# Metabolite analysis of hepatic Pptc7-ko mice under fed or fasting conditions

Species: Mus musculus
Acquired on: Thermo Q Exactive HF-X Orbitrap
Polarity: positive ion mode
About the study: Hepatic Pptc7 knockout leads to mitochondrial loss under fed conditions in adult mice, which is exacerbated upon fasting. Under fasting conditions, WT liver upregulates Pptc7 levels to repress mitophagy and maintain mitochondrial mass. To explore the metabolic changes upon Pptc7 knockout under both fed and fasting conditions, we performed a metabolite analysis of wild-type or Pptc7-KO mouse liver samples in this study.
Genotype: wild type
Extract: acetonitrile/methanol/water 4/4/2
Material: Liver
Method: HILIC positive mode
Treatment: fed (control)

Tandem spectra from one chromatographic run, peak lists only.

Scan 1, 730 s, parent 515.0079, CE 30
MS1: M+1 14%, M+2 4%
(104.9928 48%), (186.9955 100%),
(268.9985 19%)

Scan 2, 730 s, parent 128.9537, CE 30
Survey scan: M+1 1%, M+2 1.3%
(50.7043 1%), (62.9825 18%),
(66.2618 1%), (77.5130 2%),
(89.6577 1%), (97.6861 1%),
(101.7250 1%), (102.5279 1%),
(105.6395 1%), (109.8683 1%),
(119.5425 2%), (120.6963 1%),
(128.9537 100%)

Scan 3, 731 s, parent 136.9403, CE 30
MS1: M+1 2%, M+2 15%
(55.7526 72%), (60.9439 82%),
(63.2628 78%), (70.3058 88%),
(77.5109 87%), (98.1772 100%),
(104.2415 81%)

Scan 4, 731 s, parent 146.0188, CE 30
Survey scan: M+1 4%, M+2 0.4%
(60.0599 47%), (60.0816 66%),
(75.0961 46%), (87.0446 100%)

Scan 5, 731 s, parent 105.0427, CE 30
(53.9148 100%), (80.9196 100%),
(86.9697 89%)

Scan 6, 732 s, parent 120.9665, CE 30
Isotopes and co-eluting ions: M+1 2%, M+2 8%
(85.8878 94%), (103.0591 100%),
(104.9920 80%)

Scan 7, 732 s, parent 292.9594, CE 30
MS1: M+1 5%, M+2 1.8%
(128.9538 100%)

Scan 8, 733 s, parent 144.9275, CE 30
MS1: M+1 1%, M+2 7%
(58.6982 8%), (60.3475 9%),
(74.7482 8%), (83.0994 11%),
(84.2120 8%), (98.4044 9%),
(118.4655 9%), (132.1909 10%),
(144.9275 100%)

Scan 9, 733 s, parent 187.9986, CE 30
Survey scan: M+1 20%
(104.9928 100%), (105.9961 99%)

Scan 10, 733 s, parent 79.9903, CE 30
(53.0393 100%), (72.9116 55%),
(73.3340 65%)

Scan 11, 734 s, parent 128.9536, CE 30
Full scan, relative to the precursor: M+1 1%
(62.9824 19%), (74.0496 1%),
(88.0179 1%), (102.0455 1%),
(128.9536 100%)

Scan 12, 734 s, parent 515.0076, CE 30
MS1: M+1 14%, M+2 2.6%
(104.9927 48%), (186.9955 100%),
(268.9984 20%)

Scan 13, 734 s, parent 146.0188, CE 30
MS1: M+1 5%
(60.0815 22%), (61.0693 14%),
(87.0446 100%)

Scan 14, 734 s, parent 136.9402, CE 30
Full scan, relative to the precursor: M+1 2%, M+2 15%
(50.3976 88%), (51.3690 72%),
(67.2734 82%), (67.3692 100%),
(70.1146 76%), (82.7683 85%),
(98.2652 77%), (98.5771 80%),
(109.2661 73%)

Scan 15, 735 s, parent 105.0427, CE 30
(50.9876 80%), (67.0156 100%),
(84.9680 85%), (92.9742 77%)

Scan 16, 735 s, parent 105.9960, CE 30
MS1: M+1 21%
(55.9799 72%), (58.0658 100%)

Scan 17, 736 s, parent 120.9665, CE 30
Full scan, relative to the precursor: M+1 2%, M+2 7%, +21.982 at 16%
(51.9748 91%), (61.5194 82%),
(62.1769 85%), (73.2222 100%),
(78.6664 100%), (82.7359 96%),
(93.1340 94%)

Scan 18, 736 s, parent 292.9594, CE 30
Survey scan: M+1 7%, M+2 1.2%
(128.9538 100%)

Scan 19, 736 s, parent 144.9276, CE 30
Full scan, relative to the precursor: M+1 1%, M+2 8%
(51.4254 10%), (51.8402 8%),
(52.8635 9%), (57.0083 10%),
(59.6723 9%), (69.8484 10%),
(96.5899 9%), (107.2879 11%),
(111.7160 10%), (112.5644 10%),
(115.1954 10%), (116.9272 11%),
(122.3969 11%), (144.9275 100%)

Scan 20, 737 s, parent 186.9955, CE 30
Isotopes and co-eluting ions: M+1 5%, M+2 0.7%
(104.9928 100%)

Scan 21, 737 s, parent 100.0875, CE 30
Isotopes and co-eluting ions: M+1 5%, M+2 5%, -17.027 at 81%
(56.0502 9%), (83.0610 100%),
(100.0874 42%)

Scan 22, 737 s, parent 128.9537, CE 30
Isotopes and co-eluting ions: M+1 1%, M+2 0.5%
(62.9824 20%), (83.0610 4%),
(85.8903 2%), (108.8576 2%),
(121.1183 2%), (128.9537 100%)

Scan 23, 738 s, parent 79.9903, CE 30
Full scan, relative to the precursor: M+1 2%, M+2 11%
(52.3718 53%), (53.0393 100%),
(59.9156 54%)

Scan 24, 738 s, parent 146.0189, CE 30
(60.0814 44%), (80.0518 12%),
(87.0446 100%)

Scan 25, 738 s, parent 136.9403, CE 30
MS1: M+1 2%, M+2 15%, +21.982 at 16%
(65.6415 75%), (75.7513 90%),
(79.1345 92%), (80.1185 82%),
(80.4951 81%), (82.0050 100%),
(92.3119 82%), (107.2806 88%),
(110.6827 85%), (121.2951 90%),
(125.3282 79%), (130.3692 90%)

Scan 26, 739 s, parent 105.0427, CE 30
(51.2401 87%), (55.5706 84%),
(60.2697 86%), (67.5981 99%),
(70.3098 100%), (77.3516 96%),
(79.7537 88%), (90.0538 91%)

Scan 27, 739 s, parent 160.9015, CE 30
(72.0816 1%), (78.9564 4%),
(160.9015 100%)

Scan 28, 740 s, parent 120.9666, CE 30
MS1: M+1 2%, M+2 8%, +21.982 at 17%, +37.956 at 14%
(54.9023 94%), (81.3618 84%),
(86.4900 82%), (92.3326 91%),
(95.3449 78%), (102.9361 100%),
(107.2864 84%)

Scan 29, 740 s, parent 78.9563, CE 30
(50.3665 6%), (51.8523 7%),
(61.9373 7%), (63.9984 15%),
(78.9563 100%)

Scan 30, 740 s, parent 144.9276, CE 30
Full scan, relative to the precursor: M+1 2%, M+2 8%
(64.3072 17%), (77.5186 20%),
(121.6187 18%), (124.4127 18%),
(124.4613 20%), (144.9275 100%)
